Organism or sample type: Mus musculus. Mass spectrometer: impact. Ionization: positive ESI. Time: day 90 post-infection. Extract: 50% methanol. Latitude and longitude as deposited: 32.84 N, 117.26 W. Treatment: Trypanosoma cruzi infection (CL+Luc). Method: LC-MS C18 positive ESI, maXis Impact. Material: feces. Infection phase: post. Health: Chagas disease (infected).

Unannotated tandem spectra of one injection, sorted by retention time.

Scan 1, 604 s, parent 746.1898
above 40% of base peak: 743.0170 743.5078 742.5112 | 10-40%: 744.2786 133.0915 744.4918 743.9980 743.2565 743.7427 692.7919 697.8015 233.1757 692.4515 504.3199

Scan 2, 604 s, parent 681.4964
above 40% of base peak: 678.4514 678.1177 678.7909 679.4580 | 10-40%: 677.7790 447.2958 117.0948 563.3804 621.4302 679.1177 284.8141 175.1352 432.2678 668.1911

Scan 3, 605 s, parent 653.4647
above 40% of base peak: 117.0935 108.0884 175.1370 447.2966 635.1797 650.4152 87.0475 186.1287 89.0677 621.4187 157.1099 284.8152 505.3408 467.3212

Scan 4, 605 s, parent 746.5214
above 40% of base peak: 743.2523 743.0176 743.5103 | 10-40%: 744.0256 99.0845 175.1376 743.7595 744.5088 157.1284 743.9919 668.7810 726.8166 743.8336 744.2442

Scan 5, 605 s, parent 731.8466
above 40% of base peak: 117.0955 728.7668 683.1248 729.8112 | 10-40%: 728.5034 729.4639 133.0891 716.2275 729.0002 389.2591 395.2523 342.7762 175.1362 344.7779

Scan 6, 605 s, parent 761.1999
above 40% of base peak: 184.8957 731.8247 759.5093 746.1768 593.3961 758.4715

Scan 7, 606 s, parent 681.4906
above 40% of base peak: 678.4549 678.1186 679.4634 677.7833 | 10-40%: 678.7858 679.1223 175.1378 563.3835 117.0969 678.3907 | below 10%: 679.1977 389.2526 653.7776 505.3293

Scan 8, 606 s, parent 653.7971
above 40% of base peak: 117.0961 447.2943 460.2904 115.0776 505.3362 99.0851 108.0903 621.4232 347.2021 389.2461 438.2880 405.2483 651.4438 417.2649

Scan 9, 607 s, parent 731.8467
above 40% of base peak: 729.1674 728.0093 380.2640 447.2939 115.0801 533.8522 729.5359 117.0936 563.3762 678.1148 621.4148 683.4625 175.1330

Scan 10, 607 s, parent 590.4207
above 40% of base peak: 587.5486 588.5516 | 10-40%: 588.4039 588.9028 447.2933 587.4523 389.2469 284.8180

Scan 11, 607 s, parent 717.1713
above 40% of base peak: 715.4774 714.4905 713.4818 117.0956 175.1366 693.1218 133.0893 99.0839 697.4548 417.7663 | 10-40%: 410.2621 396.2403 157.1273 391.2413

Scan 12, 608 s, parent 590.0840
above 40% of base peak: 587.5499 588.5569 | 10-40%: 588.4039 563.3798 587.4155 587.4471 351.2298 506.3582

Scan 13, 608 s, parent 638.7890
above 40% of base peak: 635.4194 637.1875 636.9353 635.1657 | 10-40%: 635.6630 108.0897 621.4238 419.2585 447.2996 115.0791 137.1109 505.3328 117.0969 195.1544

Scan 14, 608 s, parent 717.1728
above 40% of base peak: 715.4749 175.1344 117.0957 714.4941 713.4945 712.8262 | 10-40%: 454.2862 380.2470 714.8027

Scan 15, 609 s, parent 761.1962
above 40% of base peak: 702.1411 721.2385 702.4727 732.1612 702.8177 447.2937 | 10-40%: 759.1140 731.4760 757.4772 746.5051 758.8456 758.2658

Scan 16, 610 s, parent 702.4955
above 40% of base peak: 699.4928 698.9897 | 10-40%: 699.9742 87.0499 175.1360 115.0791 700.4691 699.8055 511.3398 684.4588 583.3937 424.2711 196.8704 284.8114

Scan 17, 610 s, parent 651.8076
above 40% of base peak: 649.0998 649.4344 648.7719 648.4336 | 10-40%: 648.6991 447.2946 649.7733 648.1000 648.9472 505.3388 148.0533 621.4250 117.0944 497.3328

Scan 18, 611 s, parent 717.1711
above 40% of base peak: 175.1379 505.3382 81.0367 389.2479 425.2729 117.0943 563.3771 108.0900 541.3470 157.1061 233.1783 421.2346 672.1920 133.0867

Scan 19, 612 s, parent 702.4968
above 40% of base peak: 698.9920 699.4839 | 10-40%: 157.1289 133.0881 409.2661 700.4732 117.0950 233.1728 699.9669 395.2517 432.7750 115.0760 700.8099 683.1277

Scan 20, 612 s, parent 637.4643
above 40% of base peak: 634.4266 635.4216 635.1658 634.9082 | 10-40%: 447.2954 634.0999 634.7523 635.0970 389.2540 419.2589 635.6708 313.2007 453.2981 154.0874

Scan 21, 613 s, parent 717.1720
above 40% of base peak: 117.0952 505.3390 447.2866 133.0900 467.3166 702.4666 186.1239 702.1376 715.4788 175.1362 438.2888 563.3769 389.2525 504.3367

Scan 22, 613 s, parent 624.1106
above 40% of base peak: 622.0298 | 10-40%: 540.0084 | below 10%: 621.4186 477.9892 558.0185 622.4187

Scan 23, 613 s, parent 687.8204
above 40% of base peak: 684.7117 684.9688 684.4659 685.4630 | 10-40%: 685.2214 671.4371 409.2652 117.0934 175.1376 133.0901 685.9431 157.1243 671.6944 87.0480

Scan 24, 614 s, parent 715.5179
above 40% of base peak: 712.4760 712.1447 711.8065 712.8033 713.4742 | 10-40%: 671.6947 713.1453 447.2923 679.4667 563.3824 483.2981 687.8101 688.1339 177.1170

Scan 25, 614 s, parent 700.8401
above 40% of base peak: 698.4855 697.4639 697.8005 | 10-40%: 698.9880 698.1338 697.1253 186.1287 505.3425 133.0869 671.4494 389.2497 447.2968 678.4462 117.0957

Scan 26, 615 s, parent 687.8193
above 40% of base peak: 684.7232 684.9761 684.4689 685.2151 685.4688 | 10-40%: 679.4568 115.0804 438.2891 505.3261 389.2471 117.0928 685.9354 468.3046 380.2497

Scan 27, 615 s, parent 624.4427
above 40% of base peak: 622.0299 | below 10%: 540.0067 621.4162 477.9879 558.0123 455.9958 622.4196 117.0958

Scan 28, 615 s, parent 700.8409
above 40% of base peak: 697.4673 698.4808 697.1301 697.7964 698.9833 698.1343 | 10-40%: 117.0956 490.3128 409.2640 432.2709 175.1366 389.2501 438.2893 621.4200

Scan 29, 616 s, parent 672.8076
above 40% of base peak: 108.0900 117.0937 87.0495 637.4100 175.1368 361.2188 80.9524 107.9724 99.0843 389.2498 533.3539 255.1593 157.1267 115.0805

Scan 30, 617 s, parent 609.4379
above 40% of base peak: 606.3967 115.0781 607.3979 563.3795 380.2517 607.3449

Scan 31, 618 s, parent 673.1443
above 40% of base peak: 671.4401 | 10-40%: 405.2473 175.1354 117.0948 447.2920 505.3373 389.2563 313.2016 475.3057 563.3734 233.1812 621.4130 446.2863 670.4656

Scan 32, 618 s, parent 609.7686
above 40% of base peak: 563.3825 447.2911 233.1800 107.9695 175.1393 429.2839 607.3795 117.0927 195.1526 157.1254

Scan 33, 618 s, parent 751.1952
above 40% of base peak: 749.5175 | 10-40%: 439.2741 673.4783 708.7239 133.0909 707.9542

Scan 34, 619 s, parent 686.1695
above 40% of base peak: 682.7900 683.1283 683.4609 684.4694 | 10-40%: 682.4514 563.3787 682.9426 683.9860 409.2701 117.0961 683.7892 380.2455 505.3370 448.2983

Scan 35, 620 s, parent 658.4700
above 40% of base peak: 654.9621 655.4724 117.0963 | 10-40%: 447.2990 621.4259 655.9605 656.9302 157.1256 505.3253 634.4206 579.3715 638.6657 371.2442 656.4230

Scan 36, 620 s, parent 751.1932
above 40% of base peak: 749.5187 177.1141 447.2829 99.0836 707.9550 708.4573 736.4883 | 10-40%: 697.4504 747.5023 736.1700 672.7812 708.2181 748.9798 534.3449

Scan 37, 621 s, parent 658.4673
above 40% of base peak: 654.9645 117.0959 447.2922 87.0486 505.3281 157.1260 655.4677 482.3211 380.2489 656.9255 438.2828 563.3768 656.6680 175.1367

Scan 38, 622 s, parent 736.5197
above 40% of base peak: 697.2047 732.7504 735.0033 721.4879 734.5229 734.1785 374.2315 389.2515 733.4983 367.7257 446.7982 541.3453 570.3502 549.3701

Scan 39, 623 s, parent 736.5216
above 40% of base peak: 734.5229 89.0647 721.4927 721.0026 176.0715 696.9503 733.0049 87.0488 697.9711 505.3326 733.5114 732.9455 733.2621 133.0905

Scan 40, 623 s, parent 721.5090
above 40% of base peak: 718.8118 453.2829 115.0787 718.9863 504.3283 87.0484 117.0941 380.2538 446.2914 718.1515 99.0853 403.2539 719.4680 719.2227

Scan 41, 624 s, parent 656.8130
above 40% of base peak: 653.7690 653.4401 654.4562 654.0993 654.9623 | 10-40%: 447.2953 621.4250 409.2666 651.4346 505.3353 331.2141 563.3867 389.2513 255.1565

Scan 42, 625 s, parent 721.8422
above 40% of base peak: 719.4939 374.2324 186.1301 461.2936 621.4191 719.7175 490.3090 505.3336 554.3844 389.2529 555.3598 431.2794 166.1352 563.3767

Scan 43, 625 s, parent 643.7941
above 40% of base peak: 117.0971 563.3838 175.1376 373.2442 115.0783 233.1763 433.2841 447.2955

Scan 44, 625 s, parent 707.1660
above 40% of base peak: 705.4956 | 10-40%: 664.1821 391.2318 482.3159 115.0791 | below 10%: 468.8170 172.1116 108.0895 424.7757 505.3428 621.4147 682.7940

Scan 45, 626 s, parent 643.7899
above 40% of base peak: 641.9213 447.2952 117.0952 621.4197 389.2617 640.9437 640.4378 641.4353 607.4035 99.0843 175.1339 433.2854 375.2302 157.1259

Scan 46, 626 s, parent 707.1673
above 40% of base peak: 705.4947 | 10-40%: 380.2484 89.0656 679.4662 446.2841 447.2861 115.0814 215.1526 687.4283 117.0956 467.3115 371.2409 682.7916 455.2999

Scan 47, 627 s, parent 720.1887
above 40% of base peak: 717.1450 716.8100 717.4834 716.4738 | 10-40%: 117.0938 447.2934 186.1295 505.3318 389.2485 175.1367 717.8218 497.3253 81.0358 525.3474

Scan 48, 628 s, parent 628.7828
above 40% of base peak: 108.0902 175.1353 117.0956 447.2929 626.4022 625.3868 621.4203 170.0349 380.2534 505.3355 467.3090 564.3754 | 10-40%: 438.2837 625.9366

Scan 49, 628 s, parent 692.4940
above 40% of base peak: 563.3716 675.1970 690.4751 108.0897 505.3324 117.0936 653.4347 689.7961 81.0364 190.9039 672.7778 690.9692 409.2677 675.6917

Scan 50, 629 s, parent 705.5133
above 40% of base peak: 702.4752 702.1405 702.8094 | 10-40%: 117.0943 701.8007 402.2667 621.4130 703.1425 703.4823 439.2749 679.4656 389.2516 563.3840 447.3016

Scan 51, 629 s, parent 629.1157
above 40% of base peak: 621.4233 627.4146 447.2961 505.3301 563.3774 496.3328 176.0716 389.2546 108.0895 | 10-40%: 233.1776 331.2148 467.3159 117.0953 223.0683

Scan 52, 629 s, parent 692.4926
above 40% of base peak: 447.2910 409.2690 190.9026 505.3355 380.2462 117.0950 690.9805 675.1926 446.2841 563.3736 108.0916 690.4791 417.2739 467.3085

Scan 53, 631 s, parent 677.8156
above 40% of base peak: 675.1957 675.4487 674.9517 | 10-40%: 674.2205 664.1853 675.9603 175.1377 395.7609 674.7181 438.2823 453.2986 675.7021 674.4593 233.1763

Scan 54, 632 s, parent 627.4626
above 40% of base peak: 624.4271 447.2943 | 10-40%: 624.7584 621.4174 624.9476 108.0902 389.2544 409.2709 563.3802 625.4405 624.0944 313.2007 506.3413 467.3106

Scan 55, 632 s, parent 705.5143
above 40% of base peak: 702.4739 702.1394 | 10-40%: 702.8089 701.8044 410.2575 447.2983 439.2860 186.1263 702.7359 409.2688 157.1277 496.3299 677.4591 703.1462

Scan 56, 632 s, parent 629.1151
above 40% of base peak: 389.2545 505.3373 563.3799 117.0957 447.2972 438.2918 496.3370 409.2694 175.1402 313.2010 | 10-40%: 468.3088 467.3067 380.2504 621.4293

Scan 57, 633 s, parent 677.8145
above 40% of base peak: 675.4442 675.1989 674.9500 675.6920 505.3365 447.2911 | 10-40%: 674.2059 674.4590 563.3955 117.0958 409.2702 438.2885 233.1745 621.4219

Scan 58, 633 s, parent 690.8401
above 40% of base peak: 687.4643 688.1351 687.7984 679.4673 687.1315 | 10-40%: 388.2477 688.4708 467.3160 417.2674 621.4170 475.3045 504.3331 389.2567 475.8157

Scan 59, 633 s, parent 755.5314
above 40% of base peak: 711.9734 751.8461 753.5207 707.1416 754.0137 417.2635 753.9222 753.0251

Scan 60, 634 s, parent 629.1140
above 40% of base peak: 447.2936 389.2555 621.4173 505.3325 | 10-40%: 117.0947 563.3824 438.2982 313.2006 496.3393 627.4144 504.3250 371.2455 380.2491 331.2164

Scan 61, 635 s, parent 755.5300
above 40% of base peak: 753.5270 751.8312 677.8069 711.4605 752.1785 621.4098 157.1243 305.1580 176.0695

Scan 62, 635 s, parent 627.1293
above 40% of base peak: 624.4298 624.7661 624.0885 | 10-40%: 505.3315 563.3787 625.4306 447.2887 625.0927 380.2528 496.3315 409.2711 621.4132 313.2005 389.2546

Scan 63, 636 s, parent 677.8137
above 40% of base peak: 675.1965 675.4550 621.4208 447.2919 675.9565 389.2550 675.7021 674.2106 424.2809 651.4216 380.2484 482.3150 419.2552 453.2933

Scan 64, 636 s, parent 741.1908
above 40% of base peak: 739.5128 738.4992 738.7635 739.0180 739.2474 | 10-40%: 554.3701 737.5068 447.2934 721.4970 347.2055 467.3095 692.1340 713.0189 721.2316

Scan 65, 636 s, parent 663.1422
above 40% of base peak: 661.4706 | 10-40%: 447.2992 505.3376 489.3271 117.0972 233.1811 660.6847 157.1273 108.0878 660.4333 | below 10%: 660.9414

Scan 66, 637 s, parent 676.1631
above 40% of base peak: 673.7076 673.9600 673.4572 673.1254 | 10-40%: 674.2106 672.7855 453.2948 505.3355 621.4163 447.2900 674.4641 467.3005 380.7506 525.3407

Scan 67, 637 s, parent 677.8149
above 40% of base peak: 675.4504 675.1954 674.2066 438.2906 | 10-40%: 675.9603 467.3159 447.2908 175.1351 674.7099 395.2598 563.3751 157.1232 496.3262 674.9498

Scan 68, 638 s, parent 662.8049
above 40% of base peak: 505.3382 433.2777 460.3085 547.3639 431.7863 375.2356 373.2318 447.2988 660.4368 389.2478 621.4042 313.1978

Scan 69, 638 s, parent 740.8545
above 40% of base peak: 739.2529 739.0153 738.5040 737.5038 87.0495 700.9581 721.4872 504.3401 507.3227 482.8097 151.0866 438.2966 410.2583 577.3721

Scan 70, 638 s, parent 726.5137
above 40% of base peak: 724.4971 724.7537 723.9973 723.4790 709.9846 724.2597 | 10-40%: 677.7797 724.9990 117.0946 678.4587 689.7101 482.8120 707.1505 710.4824

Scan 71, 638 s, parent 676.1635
above 40% of base peak: 673.7063 673.9600 673.1178 673.4647 672.7856 | 10-40%: 99.0843 673.7816 535.3496 674.1274 233.1809 621.4151 117.0946 674.2065 419.2627

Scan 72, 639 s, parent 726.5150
above 40% of base peak: 724.2482 724.5034 117.0970 707.1441 | 10-40%: 723.9905 710.7354 468.2928 678.1282 722.8286 724.7544 99.0843 709.9906 439.7766 710.4786

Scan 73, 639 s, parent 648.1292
above 40% of base peak: 645.4984 629.0938 554.3769 409.2743 115.0799 438.2856 621.4136 505.3283 631.1872 389.2569

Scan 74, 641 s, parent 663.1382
above 40% of base peak: 661.4615 563.3742 438.2858 489.3216 460.3063 549.3685 505.3399 380.2431 389.2522 491.3206 621.4137 117.0960 402.2591 409.2661

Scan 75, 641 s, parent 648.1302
above 40% of base peak: 313.2026 389.2498 117.0954 447.2915 646.4291 563.3810 371.2395 621.4148 644.7760 380.2517 629.1022 505.3325 351.2325 390.2582

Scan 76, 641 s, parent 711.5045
above 40% of base peak: 709.9846 | 10-40%: 709.4797 679.4561 708.4727 175.1340 663.1265 482.3137 447.2997 108.0930 667.6964 667.4329 87.0473 117.0931 709.7499

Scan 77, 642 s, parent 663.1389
above 40% of base peak: 563.3790 402.2601 661.4486 409.2719 389.2502 342.2246 175.1373 117.0949 431.2831 621.4146 496.3320 380.2495 505.3362 409.7759

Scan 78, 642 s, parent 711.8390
above 40% of base peak: 710.2363 709.9840 | 10-40%: 709.4877 117.0936 709.8429 | below 10%: 709.7377 447.2980 505.3430 667.9366 678.9454 708.4630 504.3266 175.1307 667.4461

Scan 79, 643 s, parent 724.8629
above 40% of base peak: 721.4814 721.2450 721.8193 722.1553 721.7473 721.1498 722.4843 | 10-40%: 410.2555 722.2380 721.9953 526.3439 117.0956 133.0880 409.2727

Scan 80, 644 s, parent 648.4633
above 40% of base peak: 645.6863 645.9299 447.2994 | 10-40%: 389.2511 505.3381 646.1814 117.0942 467.3125 563.3776 380.2494 438.2936 645.4215 175.1358 646.4385

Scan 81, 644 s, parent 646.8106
above 40% of base peak: 643.7799 447.2954 643.4352 | 10-40%: 389.2550 644.1097 505.3368 380.2419 644.4417 621.4354 563.3770 351.2233 371.2431 313.2014 409.7756

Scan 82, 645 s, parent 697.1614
above 40% of base peak: 695.4789 694.9910 695.2338 679.4597 678.6992 380.2549 80.9541 678.4530 694.4518 678.1373 694.1442 467.3127 438.2886 | 10-40%: 482.3136

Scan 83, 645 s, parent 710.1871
above 40% of base peak: 706.8121 707.4760 505.3417 | 10-40%: 707.1366 475.3104 707.8133 175.1398 467.3130 380.2486 706.4803 313.1999 438.2927 417.2718 621.4240

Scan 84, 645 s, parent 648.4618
above 40% of base peak: 645.9319 645.6810 645.4293 646.1823 447.2904 | 10-40%: 389.2592 563.3751 467.3109 505.3326 621.4150 646.4305 496.3332 409.2739 380.2489

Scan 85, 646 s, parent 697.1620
above 40% of base peak: 695.2318 695.4753 117.0950 424.2795 677.4453 424.7722 679.4696 563.3807 678.6923 447.2954 | 10-40%: 453.2978 694.9857 389.2508 656.4325

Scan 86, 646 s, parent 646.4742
above 40% of base peak: 643.4381 447.2948 438.2878 505.3386 643.7724 496.3306 467.3119 409.2720 380.2486 621.4239 389.2495 644.1036 175.1357 644.4440

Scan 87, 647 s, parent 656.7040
above 40% of base peak: 653.4468 431.2787 438.2922 654.4603 176.0703 653.7747 653.9611 | 10-40%: 654.1088 233.1807 654.9406 373.2438 467.3050 653.1890 447.2990

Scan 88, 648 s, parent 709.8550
above 40% of base peak: 706.8047 707.4734 706.4732 707.1406 | 10-40%: 380.2422 475.3091 504.3275 706.1415 447.2902 679.4542 389.2501 707.8098 525.8798 533.3544

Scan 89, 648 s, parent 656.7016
above 40% of base peak: 438.3029 654.4510 431.2873 653.7699 313.2003 653.4291 170.0346 467.3187 176.0693

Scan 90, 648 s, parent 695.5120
above 40% of base peak: 692.4709 693.4651 693.1461 691.9891 447.2896 692.1348 | 10-40%: 692.8063 395.2590 691.7311 569.8784 511.3392 453.2993 505.3328 621.4205

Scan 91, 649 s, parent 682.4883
above 40% of base peak: 680.4676 680.7199 680.9672 679.4611 | 10-40%: 678.9443 216.9231 679.1918 518.3383 667.6857 680.2266 668.1840 667.4407 380.2401 | below 10%: 226.9534
